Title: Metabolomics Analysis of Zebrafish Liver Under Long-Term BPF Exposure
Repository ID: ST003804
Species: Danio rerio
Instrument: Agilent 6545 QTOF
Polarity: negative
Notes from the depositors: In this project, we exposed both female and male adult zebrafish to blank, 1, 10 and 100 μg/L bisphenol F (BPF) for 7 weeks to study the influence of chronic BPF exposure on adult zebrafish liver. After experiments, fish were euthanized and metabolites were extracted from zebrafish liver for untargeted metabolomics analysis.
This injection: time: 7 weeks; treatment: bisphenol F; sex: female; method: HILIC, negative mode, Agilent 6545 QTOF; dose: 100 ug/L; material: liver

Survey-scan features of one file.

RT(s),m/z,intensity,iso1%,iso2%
284,171.0,5.9e2,-,-
285,105.0,6.8e2,-,-
286,171.1,1.2e3,-,-
288,123.9,7.1e2,-,-
288,346.9,6.6e2,-,-
288,348.9,5.3e2,-,-
289,286.9,6.1e2,-,-
289,165.0,4.4e2,-,-
290,208.9,5.0e3,14,-
290,173.1,2.4e3,-,-
290,210.9,2.3e3,-,-
290,212.0,8.2e2,-,-
290,330.9,6.8e2,-,-
290,206.0,4.8e2,-,-
291,227.0,8.3e3,7,-
291,132.0,1.8e3,-,-
291,246.1,1.0e3,-,-
291,256.1,6.5e2,-,-
291,312.9,4.6e2,-,-
292,97.0,1.9e4,-,-
292,99.0,6.1e3,-,-
292,212.1,1.2e3,-,-
292,132.9,1.0e3,-,-
292,131.0,7.0e2,-,-
292,136.9,5.2e2,-,-
292,195.8,4.9e2,-,-
292,197.8,4.6e2,-,-
293,173.0,1.2e4,6,5
293,229.0,2.7e3,-,-
293,149.0,1.3e3,-,-
293,134.9,1.2e3,-,-
293,133.0,9.8e2,-,-
293,134.9,8.9e2,-,-
293,92.9,4.8e2,-,-
295,116.1,4.5e3,-,-
296,163.0,5.9e2,-,-
296,115.1,4.2e2,-,-
298,217.0,1.0e3,-,-
298,125.9,5.1e2,-,-
299,114.1,6.9e3,-,-
299,215.0,3.0e3,-,-
300,135.0,5.0e3,-,-
300,129.0,1.8e3,-,-
301,282.1,1.4e3,-,-
302,138.0,5.3e3,-,-
302,191.0,2.3e3,-,-
302,220.1,5.4e2,-,-
302,157.1,4.4e2,-,-
303,89.0,1.9e3,-,-
304,318.1,6.5e2,-,-
305,310.1,1.2e3,-,-
305,71.0,8.8e2,-,-
305,132.0,8.1e2,-,-
305,283.0,7.2e2,-,-
305,312.0,6.7e2,-,-
305,161.0,5.9e2,-,-
305,85.0,4.4e2,-,-
306,367.1,7.0e2,-,-
306,215.1,4.1e2,-,-
307,89.0,2.5e3,-,-
308,179.1,4.4e3,-,-
308,361.0,7.2e2,-,-
308,339.9,6.0e2,-,-
308,209.0,5.9e2,-,-
308,113.0,5.6e2,-,-
309,173.1,4.8e2,-,-
311,116.9,1.1e3,-,-
311,154.9,5.6e2,-,-
313,95.0,9.4e3,-,-
313,194.9,1.3e3,-,-
313,184.1,4.4e2,-,-
314,165.0,6.2e3,-,-
314,173.0,2.4e3,-,-
314,212.1,5.2e2,-,-
315,101.0,4.4e2,-,-
317,136.0,1.3e3,-,-
317,280.1,1.2e3,-,-
317,145.0,9.0e2,-,-
318,335.0,5.6e2,-,-
319,135.0,4.2e4,3,1
319,327.1,2.0e3,-,-
319,309.0,1.5e3,-,-
319,239.0,5.9e2,-,-
320,180.1,2.0e3,-,-
323,185.0,6.3e2,-,-
324,167.0,3.0e3,10,-
324,337.9,1.4e3,31,-
326,174.0,2.7e3,-,-
327,127.0,6.3e2,-,-
328,395.1,3.1e3,17,-
329,99.0,3.2e3,-,-
329,127.1,8.9e2,-,-
329,185.0,6.1e2,-,-
329,154.0,4.5e2,-,-
330,203.1,3.1e5,5,1
330,415.1,1.4e4,14,3
330,414.1,2.6e3,-,-
330,102.1,1.6e3,-,-
330,385.0,5.2e2,-,-
330,157.1,4.1e2,-,-
